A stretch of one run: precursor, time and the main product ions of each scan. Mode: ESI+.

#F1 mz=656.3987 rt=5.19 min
339.189;100
340.191;37
341.193;3
357.202;20
358.202;5
656.392;4

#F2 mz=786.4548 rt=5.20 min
139.114;2
175.076;2
183.113;2
193.082;3
225.117;3
229.122;2
267.172;8
277.155;2
295.165;21
299.197;3
313.175;100
314.175;14
317.207;95
318.210;14
331.180;15
332.186;3
417.195;2
453.224;18
454.225;4
469.273;2
470.311;7
471.247;3

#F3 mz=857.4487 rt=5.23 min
317.208;38
318.214;14
334.228;2
393.165;3
453.180;5
540.384;4
541.235;100
541.391;2
542.239;17

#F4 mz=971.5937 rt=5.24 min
339.190;100
340.193;12
357.201;13
655.394;66
656.396;14

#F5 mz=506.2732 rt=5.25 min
121.101;3
125.062;2
213.124;2
241.124;2
255.139;2
267.168;3
283.168;6
291.115;3
293.154;2
295.168;7
301.178;4
311.165;6
313.181;13
314.183;2
329.176;9
389.195;100
390.198;14
429.226;6
429.284;2
453.334;6
470.331;2
471.342;8
489.355;7

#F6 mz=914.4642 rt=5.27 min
106.031;7
124.040;26
135.086;5
161.095;4
177.091;7
189.130;2
225.128;3
227.138;4
239.143;6
249.165;4
267.174;7
277.156;3
295.169;16
296.175;2
313.177;14
317.218;10
355.194;5
415.214;10
475.236;10
478.216;4
496.232;5
538.243;27
539.247;6
598.265;100
599.269;18

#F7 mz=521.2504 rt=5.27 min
103.055;5
105.069;2
131.049;100
132.054;5
137.098;2
161.099;2
165.093;2
171.116;4
177.094;7
187.113;2
197.128;2
199.113;2
201.129;3
207.180;3
215.104;3
225.162;2
229.123;4
229.167;3
257.150;2
257.190;6
267.178;8
277.163;2
285.186;6
295.173;6
313.179;11
343.154;4
453.328;3
467.315;2
468.322;3
485.326;6
486.323;3
487.330;4
503.331;7
504.351;2
505.353;3
521.254;29

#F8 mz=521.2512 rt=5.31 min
103.054;5
131.049;100
132.052;5
165.090;3
171.117;3
177.090;2
201.127;4
207.104;2
213.128;3
215.143;2
225.126;2
225.165;3
229.122;3
229.155;2
239.143;3
249.164;3
253.159;2
257.154;2
257.190;4
267.175;10
285.184;6
295.170;7
313.180;9
331.189;2
521.254;38

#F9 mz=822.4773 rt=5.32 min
283.170;2
295.168;7
299.196;2
313.180;21
317.211;100
318.214;13
329.173;4
334.234;2
389.197;77
390.199;10
429.224;7
506.272;4

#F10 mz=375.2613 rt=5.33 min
81.034;9
81.080;11
83.088;10
95.053;9
97.069;10
101.058;9
109.098;10
121.096;11
123.116;15
146.098;9
167.104;9
169.119;21
175.116;14
188.117;9
201.143;12
222.109;10
227.177;9
240.194;15
246.196;9
249.172;14
250.196;9
255.166;9
289.221;9
291.231;13
296.170;17
305.219;12
305.257;10
306.227;16
311.177;10
317.209;16
321.258;11
339.270;14
357.175;14
358.198;9
359.259;17
375.262;100

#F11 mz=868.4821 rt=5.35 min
161.098;2
225.126;3
229.157;2
257.188;3
267.174;11
277.155;2
285.183;6
295.169;14
299.202;2
313.180;19
317.210;60
318.215;9
331.191;5
355.190;6
373.198;10
415.210;4
475.232;100
476.236;17
552.282;19
553.283;4

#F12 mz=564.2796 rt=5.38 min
159.078;4
161.058;4
171.080;3
173.096;4
175.078;5
187.075;4
199.108;5
201.088;5
207.115;5
211.111;7
221.130;4
225.125;9
227.104;6
237.126;10
239.106;8
239.136;6
249.162;8
253.122;8
253.154;4
267.174;28
273.107;4
277.158;27
281.150;5
283.171;4
295.167;100
296.168;11
309.144;18
313.178;31
314.177;4
327.154;5
327.192;4
337.176;14
341.172;8
355.187;14
369.167;10
387.176;4

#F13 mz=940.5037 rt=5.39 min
109.101;3
149.095;3
161.095;7
177.088;3
187.111;3
197.133;3
215.141;3
225.126;5
225.161;3
229.120;4
229.157;4
239.141;3
239.178;3
243.135;3
253.154;3
257.153;3
257.189;4
267.174;17
277.156;4
285.184;11
295.167;22
296.169;3
313.177;29
314.183;4
317.209;39
318.210;3
331.187;6
355.186;6
373.198;9
415.208;4
475.229;51
476.231;9
547.250;100
548.254;20
624.299;25
625.302;6

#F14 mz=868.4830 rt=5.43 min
225.122;2
267.171;10
285.185;5
295.167;9
313.177;19
314.180;2
317.208;22
331.188;3
355.182;6
373.201;10
415.214;4
475.230;100
476.232;13
552.279;25
553.284;4

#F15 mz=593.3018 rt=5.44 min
85.029;12
94.076;13
102.093;15
107.088;12
109.099;16
119.086;19
122.834;14
123.078;19
136.082;16
145.130;12
157.093;20
161.135;27
191.149;19
203.137;15
211.112;20
219.096;14
223.107;14
249.152;17
261.127;17
267.176;16
277.157;31
278.161;18
293.160;14
295.164;100
311.166;17
313.175;100
314.161;21
337.182;12
355.202;22
404.239;13
440.355;16
442.349;12
557.335;16
558.295;20
559.328;13
559.397;13

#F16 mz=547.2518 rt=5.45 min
107.084;13
137.095;13
161.098;35
171.110;22
177.088;21
187.107;20
197.096;15
197.128;18
201.124;31
211.109;19
211.151;18
215.139;15
225.125;24
225.163;15
227.141;15
229.114;25
229.154;18
239.142;13
249.158;34
253.113;13
253.155;19
257.178;18
265.162;14
267.171;95
271.132;16
277.157;22
283.166;17
285.185;48
293.152;37
295.168;100
309.143;13
311.166;23
313.178;87
331.193;17
355.184;19
511.341;15

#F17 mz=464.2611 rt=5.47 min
155.091;2
159.081;3
211.108;2
225.128;4
239.172;2
249.162;3
253.117;4
267.172;9
277.157;6
285.181;4
295.166;24
296.170;4
313.178;100
314.182;13
411.323;5
429.262;2
429.300;8
429.328;8
446.334;2
447.230;4
447.311;8
447.326;10
447.336;8
448.311;3

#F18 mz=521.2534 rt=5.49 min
103.054;4
131.049;100
132.051;4
165.088;3
171.116;3
177.091;3
187.112;2
201.126;4
207.103;2
213.127;3
215.142;2
225.125;2
225.164;4
229.122;3
229.157;3
239.142;3
239.178;2
249.162;4
253.157;2
257.152;3
257.189;6
267.173;11
285.183;8
295.167;9
313.178;11
331.188;3
461.229;2
521.253;81

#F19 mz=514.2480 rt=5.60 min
83.048;24
159.081;6
211.110;9
224.108;6
237.128;10
237.163;14
238.159;8
247.144;10
248.158;6
251.103;7
252.100;7
265.155;35
266.156;17
267.169;16
275.142;19
276.142;8
283.166;15
284.175;7
293.154;46
294.151;26
295.166;25
296.170;53
297.170;10
311.160;36
312.166;15
313.182;8
314.184;16
325.164;9
326.174;6
336.162;6
353.171;100
354.179;67
453.228;14
479.298;6
497.305;13
514.244;10

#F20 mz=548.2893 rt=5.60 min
83.048;2
161.095;3
175.074;3
189.090;2
195.116;3
223.109;3
227.105;2
233.130;3
237.162;4
247.146;7
251.103;2
251.141;4
255.172;2
265.157;15
267.136;3
275.135;12
283.167;10
293.152;38
294.154;4
311.164;100
312.164;10
353.172;8
371.181;10
393.201;3
411.213;4
413.193;2
471.233;5

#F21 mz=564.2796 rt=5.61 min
119.082;16
135.075;31
143.083;16
155.086;19
159.080;21
183.079;60
185.094;17
199.126;13
201.092;18
205.075;14
239.113;14
243.136;18
253.125;15
253.163;29
263.141;26
265.158;21
267.140;22
267.153;19
267.167;17
277.159;18
281.153;64
293.151;16
295.167;80
299.169;21
309.147;100
311.159;32
313.178;26
327.159;61
337.170;15
341.168;33
345.171;21
369.169;67
370.164;17
387.175;56
529.365;17
547.268;16

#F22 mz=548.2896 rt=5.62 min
83.049;3
145.101;2
161.096;3
175.075;3
189.089;2
195.115;3
223.110;4
225.126;2
227.106;3
233.131;3
237.163;5
247.147;7
251.105;3
251.142;5
255.173;2
265.158;15
266.159;2
267.138;3
275.137;12
283.167;10
293.153;41
294.156;4
311.165;100
312.166;9
353.172;8
371.182;10
393.205;3
411.213;3
413.193;2
471.235;5

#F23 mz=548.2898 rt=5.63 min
83.050;3
145.102;2
161.096;3
175.076;3
189.091;2
195.117;3
223.113;3
225.128;2
227.107;2
233.133;3
237.163;5
247.150;7
251.106;3
251.144;4
255.174;2
265.160;15
266.163;2
267.138;3
275.138;13
283.170;10
293.155;42
294.158;4
311.168;100
312.169;10
329.174;2
353.176;8
371.186;11
393.206;4
411.218;4
471.241;5

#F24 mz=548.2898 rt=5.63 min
83.050;3
161.098;4
171.080;2
175.077;3
189.092;3
195.118;3
201.091;2
209.098;2
223.113;4
223.150;2
225.129;2
227.108;3
233.133;4
237.166;5
247.150;8
249.127;2
251.108;3
251.145;5
255.176;2
265.161;18
266.164;2
267.139;3
275.139;15
283.171;12
293.157;50
294.159;5
311.170;100
312.170;14
329.177;2
353.177;10
371.188;13
393.209;5
411.221;5
413.198;3
471.241;8
531.264;3

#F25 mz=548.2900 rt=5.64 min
161.097;3
175.075;2
189.091;2
195.117;3
223.112;3
225.127;2
227.107;2
233.132;3
237.165;4
247.149;6
251.107;2
251.144;4
265.160;15
267.138;3
275.138;12
283.170;10
293.155;41
294.157;4
311.168;100
312.168;10
353.176;7
371.187;10
393.207;4
411.215;4
471.238;5

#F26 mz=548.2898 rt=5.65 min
83.049;2
161.096;3
175.075;3
189.091;2
195.117;3
223.112;3
227.107;2
233.131;3
237.163;4
247.149;7
251.107;2
251.143;5
255.174;2
265.159;17
267.137;3
275.138;13
283.169;11
293.154;45
294.156;4
311.167;100
312.169;10
329.174;2
353.174;8
371.185;11
393.206;4
411.216;4
413.196;2
471.236;5

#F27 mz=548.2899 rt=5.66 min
83.049;3
145.101;2
161.096;4
173.096;2
175.074;3
189.090;3
195.117;3
201.090;2
209.096;2
223.110;4
225.127;2
227.107;3
233.132;4
237.163;5
247.147;7
249.122;2
251.106;3
251.143;5
255.174;2
265.158;16
267.137;3
275.136;13
283.169;11
293.154;46
294.156;4
311.166;100
312.167;11
329.173;2
353.173;8
371.184;10
393.204;4
411.216;4
413.196;2
471.237;5

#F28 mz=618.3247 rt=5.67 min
80.047;2
88.076;100
93.071;5
159.075;3
163.103;2
173.092;2
193.093;2
223.074;3
237.169;3
247.154;3
265.159;10
275.134;4
281.174;2
283.173;4
293.152;18
295.164;3
311.164;21
311.205;5
312.170;4
343.149;3
353.173;5
354.180;2
371.192;2
393.237;2
411.220;2
618.316;9

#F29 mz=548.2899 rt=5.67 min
83.050;3
145.100;2
161.096;3
175.075;3
189.091;2
195.117;3
223.110;4
225.127;2
227.105;2
233.132;3
237.163;4
247.147;7
251.106;3
251.142;4
255.173;2
265.158;15
267.138;3
275.137;12
283.168;10
293.154;41
294.156;4
311.166;100
312.167;10
329.175;2
353.173;8
371.184;10
393.207;3
411.215;3
471.238;5

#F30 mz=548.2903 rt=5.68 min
161.096;3
175.076;2
189.092;2
195.117;2
223.113;3
233.133;3
237.165;4
247.149;6
251.108;3
251.144;4
265.160;15
267.139;3
275.139;13
283.171;10
293.155;44
294.158;4
311.168;100
312.169;11
329.177;2
353.177;8
371.187;11
393.207;4
411.219;4
413.198;2
471.239;7
531.259;2

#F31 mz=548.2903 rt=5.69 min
83.050;4
145.102;2
159.081;2
161.098;4
175.076;3
185.097;2
189.092;3
195.119;3
201.092;2
223.114;4
225.128;2
227.108;2
233.133;4
237.165;5
247.150;7
251.108;3
251.144;5
255.176;2
265.161;17
266.163;2
267.138;3
267.176;2
275.140;12
283.171;11
293.157;47
294.159;5
311.169;100
312.170;11
329.176;2
353.177;8
371.188;11
393.208;4
411.219;4
413.198;2
471.239;5
531.264;2

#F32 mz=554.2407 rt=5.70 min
109.103;36
119.086;17
121.099;10
123.113;11
133.113;11
135.119;18
137.093;16
147.117;14
159.114;20
161.100;11
163.078;11
171.124;11
173.135;11
191.179;14
193.127;21
201.171;9
208.149;12
217.195;20
219.145;10
234.204;11
251.164;10
251.205;32
311.175;16
329.176;22
333.142;10
386.247;16
393.167;47
393.223;10
394.171;40
452.319;10
453.187;76
454.199;46
469.322;10
469.333;11
474.325;13
554.248;100

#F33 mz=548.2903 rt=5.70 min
83.050;2
161.097;3
175.077;3
189.093;2
195.118;2
223.113;3
227.109;2
233.135;3
237.165;4
247.150;7
251.108;2
251.145;5
265.162;16
266.165;2
267.141;3
275.139;13
283.172;11
293.157;44
294.160;4
311.170;100
312.170;11
329.177;2
353.177;8
371.189;11
393.209;4
411.218;5
413.199;2
471.241;6
531.264;2

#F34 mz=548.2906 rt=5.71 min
83.050;3
145.101;2
161.095;4
175.075;3
189.090;3
195.116;3
201.090;2
209.096;2
223.111;4
225.126;2
227.105;3
233.131;4
237.162;5
247.147;8
251.106;3
251.142;5
255.173;2
265.159;20
266.160;3
267.137;3
267.172;2
275.137;16
283.168;13
293.154;54
294.156;5
311.166;100
312.167;13
329.173;2
353.174;11
371.185;15
393.205;5
411.215;5
413.194;3
453.225;2
471.235;8
531.256;3

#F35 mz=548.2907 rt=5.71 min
83.049;4
145.100;2
157.101;2
161.095;4
175.074;4
185.095;2
189.090;3
195.117;4
201.091;2
223.111;4
225.126;3
227.106;3
233.132;4
237.163;5
247.147;8
249.124;2
251.106;3
251.142;6
255.174;2
265.159;20
266.161;2
267.138;3
275.137;15
283.169;13
293.154;52
294.156;5
311.166;100
312.167;14
329.173;3
353.174;11
371.185;15
393.205;5
411.215;5
413.196;3
471.237;9
531.257;3

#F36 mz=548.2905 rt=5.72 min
83.048;4
145.098;2
161.094;4
175.073;4
189.088;3
195.113;4
201.087;2
209.093;2
223.109;4
225.123;2
227.102;3
233.129;4
237.160;5
247.145;9
249.121;2
251.103;3
251.139;5
255.170;2
265.155;20
266.158;2
267.135;3
275.134;15
283.165;13
293.151;52
294.152;6
311.163;100
312.163;15
329.170;2
353.169;11
371.180;15
393.201;5
411.211;5
413.191;3
453.219;2
471.232;9
531.250;3

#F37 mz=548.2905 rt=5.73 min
83.048;3
161.094;3
175.073;3
189.088;3
195.114;3
201.088;2
209.092;2
223.109;3
225.124;2
227.104;3
233.129;3
237.161;5
247.145;7
249.122;2
251.104;3
251.140;5
255.171;2
265.155;16
266.158;2
267.133;3
275.133;12
283.166;11
293.151;49
294.154;5
311.163;100
312.165;11
329.170;2
353.170;9
371.181;10
393.202;4
411.211;4
413.191;2
471.232;5
531.252;2

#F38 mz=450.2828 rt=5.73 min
105.031;2
109.099;2
121.099;2
163.105;4
217.122;2
225.123;2
251.140;4
253.119;2
267.170;5
277.152;2
285.180;5
295.165;14
296.175;3
313.176;100
314.178;17
379.291;2
397.302;4
415.311;9
432.317;4
433.255;11
433.310;6

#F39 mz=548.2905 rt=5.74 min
83.049;2
161.094;3
175.074;3
189.089;2
195.115;3
223.109;3
227.104;2
233.130;3
237.161;4
247.145;7
251.103;2
251.141;5
255.170;2
265.156;16
266.158;2
267.135;3
275.134;13
283.167;11
293.151;47
294.153;5
311.164;100
312.164;12
353.171;9
371.182;12
393.202;5
411.211;5
413.193;2
471.233;6
531.252;2

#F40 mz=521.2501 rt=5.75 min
103.054;4
109.101;5
131.048;100
132.053;5
157.100;3
165.092;5
173.132;4
183.118;3
187.113;3
189.128;3
201.127;7
213.124;3
225.129;4
225.164;4
227.138;3
229.163;3
239.147;3
239.179;3
249.166;4
253.163;3
257.150;5
257.189;3
267.173;10
285.183;6
295.171;8
313.179;8
331.188;3
457.330;3
467.312;4
469.316;3
485.327;8
486.326;6
487.335;6
503.333;5
505.344;4
521.251;50

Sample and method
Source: Euphorbia abdelkuri
MS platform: maXis
Preparation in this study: Frozen whole plants ground, extracted with ethyl acetate then acetonitrile under sonication, redissolved at 10 mg/ml in methanol/acetonitrile 3:7 with ammonium formate; qTOF maXis II, ESI positive, reverse phase C18.
Setting: botanical garden greenhouse
Method: LC-MS/MS reverse phase C18, ESI positive, qTOF maXis II
Extract: ethyl acetate then acetonitrile
Material: whole plant, pooled specimens
Data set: Metabolomic profiles of 43 Euphorbia species
Tags: Euphorbia, LC-MS
Repository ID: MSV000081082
